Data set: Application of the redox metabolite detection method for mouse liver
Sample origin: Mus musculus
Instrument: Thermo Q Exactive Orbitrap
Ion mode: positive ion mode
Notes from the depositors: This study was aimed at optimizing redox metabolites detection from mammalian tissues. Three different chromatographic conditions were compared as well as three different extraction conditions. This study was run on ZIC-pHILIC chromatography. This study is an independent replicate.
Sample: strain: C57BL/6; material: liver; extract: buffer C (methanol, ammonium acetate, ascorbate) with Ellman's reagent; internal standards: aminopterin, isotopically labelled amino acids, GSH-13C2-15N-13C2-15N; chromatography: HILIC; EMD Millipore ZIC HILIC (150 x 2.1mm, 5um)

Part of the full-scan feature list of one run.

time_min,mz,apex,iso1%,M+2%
18.26,140.082,1.6e4,-,-
18.29,139.018,1.1e5,-,-
18.29,140.959,1.7e4,-,-
18.31,108.044,2.0e4,-,-
18.31,138.066,1.9e4,-,-
18.31,278.269,1.8e4,-,-
18.31,148.025,1.7e4,-,-
18.31,152.107,1.7e4,-,-
18.34,197.154,2.6e4,-,-
18.34,189.149,2.2e4,-,-
18.34,163.112,2.1e4,-,-
18.34,353.121,2.0e4,-,-
18.34,342.139,1.6e4,-,-
18.36,197.017,1.2e5,-,-
18.36,195.138,2.1e4,-,-
18.36,170.925,1.9e4,-,-
18.39,322.295,2.0e4,-,-
18.39,438.379,2.0e4,-,-
18.39,104.107,1.8e4,-,-
18.41,90.055,2.0e4,-,-
18.44,139.050,4.8e4,-,-
18.44,300.923,2.8e4,-,-
18.44,174.113,1.8e4,-,-
18.46,139.018,1.2e5,-,-
18.46,126.055,6.3e4,-,-
18.46,438.841,2.8e4,-,-
18.46,155.990,2.2e4,-,-
18.46,126.066,1.9e4,-,-
18.49,98.984,3.9e4,-,-
18.49,151.075,2.1e4,-,-
18.49,213.185,1.7e4,-,-
18.49,116.017,1.6e4,-,-
18.51,535.265,2.6e4,-,-
18.51,405.299,2.5e4,-,-
18.51,400.883,2.1e4,-,-
18.54,215.974,3.1e4,-,-
18.54,457.158,2.9e4,-,-
18.54,239.103,2.4e4,-,-
18.56,274.944,9.5e4,-,-
18.56,204.160,2.4e4,-,-
18.59,157.086,2.4e4,-,-
18.61,98.984,3.1e4,-,-
18.61,137.071,2.1e4,-,-
18.61,293.175,1.8e4,-,-
18.61,201.087,1.7e4,-,-
18.64,116.002,2.0e4,-,-
18.64,317.149,1.9e4,-,-
18.66,165.087,1.5e5,-,-
18.66,139.018,1.1e5,-,-
18.66,240.142,3.4e4,-,-
18.66,155.082,1.9e4,-,-
18.66,180.003,1.8e4,-,-
18.69,96.081,1.7e4,-,-
18.71,374.903,1.1e5,-,-
18.71,277.180,1.8e4,-,-
18.74,98.984,3.3e4,-,-
18.74,327.078,2.0e4,-,-
18.76,74.098,3.3e4,-,-
18.76,84.044,1.9e4,-,-
18.76,157.029,1.8e4,-,-
18.79,195.983,2.9e4,-,-
18.79,157.086,2.0e4,-,-
18.79,174.113,2.0e4,-,-
18.79,88.112,1.9e4,-,-
18.79,146.081,1.7e4,-,-
18.81,139.050,5.0e4,-,-
18.81,140.126,3.3e4,-,-
18.81,153.132,2.4e4,-,-
18.81,400.882,2.1e4,-,-
18.81,298.922,1.9e4,-,-
18.81,759.220,1.8e4,-,-
18.84,111.117,2.1e4,-,-
18.84,314.147,1.9e4,-,-
18.84,160.181,1.9e4,-,-
18.84,153.066,1.7e4,-,-
18.86,124.041,1.7e4,-,-
18.86,403.305,1.7e4,-,-
18.89,139.050,4.8e4,-,-
18.89,112.087,2.1e4,-,-
18.89,285.200,1.9e4,-,-
18.89,332.331,1.8e4,-,-
18.89,201.160,1.8e4,-,-
18.89,114.111,1.7e4,-,-
18.89,158.081,1.7e4,-,-
18.91,300.897,3.6e4,-,-
18.91,214.940,2.3e4,-,-
18.91,185.165,1.9e4,-,-
18.91,139.087,1.9e4,-,-
18.91,448.290,1.7e4,-,-
18.94,219.983,6.6e4,-,-
18.94,127.087,2.3e4,-,-
18.94,260.912,2.1e4,-,-
18.94,297.925,2.0e4,-,-
18.94,152.071,1.9e4,-,-
18.96,139.018,1.0e5,-,-
18.96,200.201,2.0e4,-,-
18.96,154.123,1.9e4,-,-
18.96,125.060,1.7e4,-,-
18.96,234.134,1.7e4,-,-
18.96,418.893,1.7e4,-,-
18.99,98.984,4.3e4,-,-
18.99,223.096,2.5e4,-,-
18.99,146.081,2.1e4,-,-
18.99,126.103,1.8e4,-,-
18.99,576.410,1.7e4,-,-
19.01,338.894,2.1e4,-,-
19.01,89.107,2.1e4,-,-
19.01,685.202,1.8e4,-,-
19.04,126.055,5.7e4,-,-
19.04,196.967,4.0e4,-,-
19.04,137.096,2.4e4,-,-
19.04,204.160,1.9e4,-,-
19.04,100.039,1.9e4,-,-
19.04,254.175,1.8e4,-,-
19.04,121.101,1.7e4,-,-
19.06,362.898,7.6e4,-,-
19.06,422.864,3.3e4,-,-
19.06,476.198,1.9e4,-,-
19.06,278.928,1.9e4,-,-
19.06,342.861,1.8e4,-,-
19.09,294.206,1.9e4,-,-
19.09,112.076,1.7e4,-,-
19.09,136.112,1.7e4,-,-
19.12,202.069,6.3e4,-,-
19.12,400.856,3.8e4,-,-
19.12,185.092,2.5e4,-,-
19.12,200.128,2.2e4,-,-
19.12,84.044,1.9e4,-,-
19.12,156.991,1.8e4,-,-
19.12,129.066,1.7e4,-,-
19.12,499.205,1.7e4,-,-
19.12,438.379,1.7e4,-,-
19.14,218.949,1.2e5,-,-
19.14,268.893,1.1e5,-,-
19.14,388.851,2.2e4,-,-
19.19,242.914,8.3e4,-,-
19.19,322.879,3.6e4,-,-
19.19,96.044,2.2e4,-,-
19.19,251.070,2.2e4,-,-
19.19,108.044,2.2e4,-,-
19.19,280.911,2.1e4,-,-
19.19,165.091,2.1e4,-,-
19.19,186.912,1.8e4,-,-
19.19,227.128,1.8e4,-,-
19.19,152.107,1.7e4,-,-
19.22,226.936,6.7e4,-,-
19.22,126.055,5.2e4,-,-
19.22,240.931,4.4e4,-,-
19.22,284.920,3.8e4,-,-
19.22,348.878,3.0e4,-,-
19.22,181.122,2.9e4,-,-
19.22,384.880,2.3e4,-,-
19.22,128.958,1.8e4,-,-
19.22,221.074,1.6e4,-,-
19.24,306.902,2.7e4,-,-
19.24,366.869,2.6e4,-,-
19.24,239.103,2.0e4,-,-
19.24,612.182,1.8e4,-,-
19.27,162.113,1.9e4,-,-
19.27,87.092,1.7e4,-,-
19.27,332.901,1.7e4,-,-
19.29,180.964,1.6e5,-,-
19.29,140.972,1.6e5,-,-
19.29,308.886,1.3e5,-,-
19.29,414.850,1.0e5,-,-
19.29,206.943,5.1e4,-,-
19.29,398.872,3.3e4,-,-
19.29,125.037,2.2e4,-,-
19.29,202.934,2.2e4,-,-
19.29,111.117,1.9e4,-,-
19.29,472.833,1.8e4,-,-
19.29,184.920,1.7e4,-,-
19.32,374.857,9.9e4,-,-
19.32,586.786,5.5e4,-,-
19.32,292.908,4.9e4,-,-
19.32,454.842,4.9e4,-,-
19.32,177.112,2.2e4,-,-
19.32,180.102,2.1e4,-,-
19.34,203.053,2.9e4,-,-
19.34,416.373,2.2e4,-,-
19.34,358.880,2.2e4,-,-
19.34,272.915,2.0e4,-,-
19.34,120.102,1.8e4,-,-
19.37,346.895,3.3e4,-,-
19.37,224.084,2.7e4,-,-
19.37,356.856,2.1e4,-,-
19.37,140.107,1.7e4,-,-
19.37,114.055,1.7e4,-,-
19.39,342.886,1.9e4,-,-
19.42,352.900,4.8e4,-,-
19.42,516.817,2.5e4,-,-
19.42,156.102,2.5e4,-,-
19.42,150.092,2.2e4,-,-
19.42,164.136,2.2e4,-,-
19.42,117.102,1.9e4,-,-
19.42,136.076,1.8e4,-,-
19.44,484.844,5.7e4,-,-
19.44,692.749,3.2e4,-,-
19.44,637.779,2.8e4,-,-
19.44,633.782,2.5e4,-,-
